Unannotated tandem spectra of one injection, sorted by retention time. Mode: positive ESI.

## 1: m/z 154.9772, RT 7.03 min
strong (>30%): 95.061 131.962 149.972
medium (5-30%): 154.978
weak (<5%): 58.066 59.074 69.962 71.941 109.102 131.931

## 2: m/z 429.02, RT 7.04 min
strong (>30%): 59.061 361.964 370.964
medium (5-30%): 138.993 371.959 402.006
weak (<5%): 262.983 309.074 344.985 429.017

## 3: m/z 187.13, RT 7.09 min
strong (>30%): 104.993 187.127
medium (5-30%): 88.022
weak (<5%): 83.086 105.049 105.996 142.069

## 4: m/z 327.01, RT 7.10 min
strong (>30%): 98.985 174.993
medium (5-30%): 251.001
weak (<5%): 104.993 107.968 327.007

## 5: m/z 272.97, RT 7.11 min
strong (>30%): 272.970
medium (5-30%): 104.993 107.968 203.034 223.097
weak (<5%): 71.087 186.820 186.996 222.773 257.082

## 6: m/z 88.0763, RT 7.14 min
strong (>30%): 88.077
medium (5-30%): 70.066 72.045 72.082

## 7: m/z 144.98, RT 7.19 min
strong (>30%): 121.967
medium (5-30%): 62.930 103.956
weak (<5%): 72.046 86.061 120.979 144.983

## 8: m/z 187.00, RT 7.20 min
strong (>30%): 104.993
medium (5-30%): 88.022
weak (<5%): 83.086 105.049 105.996 142.069

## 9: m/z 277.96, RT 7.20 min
strong (>30%): 104.993 149.024
medium (5-30%): 107.968 157.050
weak (<5%): 57.071 59.062 158.053 167.034 192.945 203.091 205.086 255.291 277.959

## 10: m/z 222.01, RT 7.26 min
strong (>30%): 98.976 116.987 134.997 140.002 158.013
medium (5-30%): 149.024 176.023 177.055 180.980 198.990
weak (<5%): 62.983 140.068 149.061 153.008 180.994 185.821 206.162

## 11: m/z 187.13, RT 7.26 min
strong (>30%): 104.993 187.127
medium (5-30%): 88.022
weak (<5%): 83.087 105.049 105.996 142.069

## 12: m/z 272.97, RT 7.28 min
strong (>30%): 272.971
medium (5-30%): 104.993 107.968 203.032
weak (<5%): 213.860 236.214

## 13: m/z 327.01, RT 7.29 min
strong (>30%): 98.985 174.993
medium (5-30%): 251.001
weak (<5%): 104.993 107.967 116.995 175.996 252.004 327.008

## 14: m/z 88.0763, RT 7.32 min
strong (>30%): 88.077
medium (5-30%): 70.066 72.045 72.082
weak (<5%): 71.070

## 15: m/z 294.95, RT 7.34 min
strong (>30%): 294.953
medium (5-30%): 184.020 240.083
weak (<5%): 58.993 59.050 64.895 71.103 85.110 88.077 157.051 203.093 218.141

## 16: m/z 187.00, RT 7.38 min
strong (>30%): 88.022 104.993
weak (<5%): 83.087 142.069

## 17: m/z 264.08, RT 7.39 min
strong (>30%): 264.083
medium (5-30%): 104.993 134.019 241.988 246.072
weak (<5%): 105.996 162.014 190.009 216.061 223.978 247.076 256.004

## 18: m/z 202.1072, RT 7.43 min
strong (>30%): 184.097 202.108
medium (5-30%): 72.045 98.024 100.040 116.035 124.076 142.087 160.097 174.113
weak (<5%): 57.071 69.071 70.030 72.082 73.029 83.050 85.066 86.097 87.081 90.056 95.050 103.076 113.061 114.056 118.968 130.087 132.102 148.097 156.102 159.971 166.087 177.982 178.983 179.979 185.100 185.166

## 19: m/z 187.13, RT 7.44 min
strong (>30%): 88.022 104.993 187.127
medium (5-30%): 83.086
weak (<5%): 59.991 105.049 130.939 142.069

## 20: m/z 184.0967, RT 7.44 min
strong (>30%): 124.076 184.097
medium (5-30%): 95.050 142.087 166.087
weak (<5%): 57.071 67.055 69.071 85.066 86.097 96.081 101.950 102.969 113.060 119.020 120.979 125.080 125.108 130.087 131.071 138.989 142.036 160.046

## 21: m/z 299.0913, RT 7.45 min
strong (>30%): 187.002 276.076
medium (5-30%): 130.939 243.064 258.065 277.079 294.086
weak (<5%): 57.071 146.013 153.014 218.070

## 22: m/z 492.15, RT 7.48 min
strong (>30%): 242.100 492.152
medium (5-30%): 202.108 255.030 273.041 291.052 344.078 362.090 426.121 456.132 474.142
weak (<5%): 153.053 233.047 243.105 249.109 264.083 272.970 352.119 354.062 382.132 438.122 457.133 464.966 475.149

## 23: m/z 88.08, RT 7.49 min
strong (>30%): 88.077
medium (5-30%): 70.066 72.045 72.082

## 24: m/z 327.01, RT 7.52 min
strong (>30%): 98.985 174.993
medium (5-30%): 251.001
weak (<5%): 304.037 327.010

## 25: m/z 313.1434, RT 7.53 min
strong (>30%): 91.055 149.024 291.051
weak (<5%): 92.059 150.027 205.086 215.034 233.045 273.041

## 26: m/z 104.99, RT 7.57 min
strong (>30%): 58.066 88.077
medium (5-30%): 70.066 88.108 91.090

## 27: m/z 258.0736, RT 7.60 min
strong (>30%): 258.075
medium (5-30%): 218.072
weak (<5%): 59.062 96.006 146.013 164.024

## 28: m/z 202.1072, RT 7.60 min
strong (>30%): 184.097 202.108
medium (5-30%): 72.045 98.025 100.040 116.035 124.076 142.087 160.098 174.113 177.981
weak (<5%): 57.071 69.071 70.030 72.082 73.029 85.065 86.097 87.081 90.056 95.050 103.076 113.060 118.968 120.966 130.087 131.071 131.119 132.103 156.103 159.970 161.968 166.087 178.983 179.978 185.165

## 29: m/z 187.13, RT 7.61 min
strong (>30%): 88.022 104.993 187.127
medium (5-30%): 83.086
weak (<5%): 105.049 105.997 130.939 142.069 170.081

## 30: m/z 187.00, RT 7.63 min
strong (>30%): 88.022 104.993
medium (5-30%): 83.086
weak (<5%): 105.049 142.069

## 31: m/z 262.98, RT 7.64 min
strong (>30%): 104.993
medium (5-30%): 134.019 180.979 246.072 262.982
weak (<5%): 105.997 190.010 198.990 216.061

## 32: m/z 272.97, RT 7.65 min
strong (>30%): 272.971
medium (5-30%): 104.993 203.032 270.114

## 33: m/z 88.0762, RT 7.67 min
strong (>30%): 88.077
medium (5-30%): 70.066 72.045 72.082

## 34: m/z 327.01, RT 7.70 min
strong (>30%): 98.985 174.993
medium (5-30%): 242.101 251.001 264.083
weak (<5%): 116.995 327.008

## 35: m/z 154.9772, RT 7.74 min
strong (>30%): 95.061 131.962 149.972
medium (5-30%): 69.962 154.978
weak (<5%): 58.066 59.074 67.055 71.051 71.941 71.953 81.071 109.102 131.931 149.161 150.977

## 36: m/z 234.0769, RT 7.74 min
strong (>30%): 144.993 217.107 234.077
medium (5-30%): 112.074 173.081 210.899
weak (<5%): 88.023 111.045 145.997 179.107 193.131 199.097

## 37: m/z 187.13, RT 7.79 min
strong (>30%): 88.022 104.993 187.127
medium (5-30%): 83.086
weak (<5%): 55.055 105.049 105.996 130.939 142.069

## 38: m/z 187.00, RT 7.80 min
strong (>30%): 88.022 104.993
medium (5-30%): 83.086
weak (<5%): 105.049 130.939 142.069

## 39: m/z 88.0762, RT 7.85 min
strong (>30%): 88.077
medium (5-30%): 70.066 72.045 72.082
weak (<5%): 71.070

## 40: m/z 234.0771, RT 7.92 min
strong (>30%): 144.993 234.078
medium (5-30%): 112.074 210.900 217.107
weak (<5%): 88.022 111.044 173.082 178.923 179.107 187.884

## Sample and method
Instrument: Q Exactive
Preparation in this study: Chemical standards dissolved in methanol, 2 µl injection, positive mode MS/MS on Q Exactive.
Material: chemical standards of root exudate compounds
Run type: standard
Method: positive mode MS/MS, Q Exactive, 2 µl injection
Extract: methanol
Data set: Library of exudate compounds
Keywords: Exudates, compounds, LCMS
MassIVE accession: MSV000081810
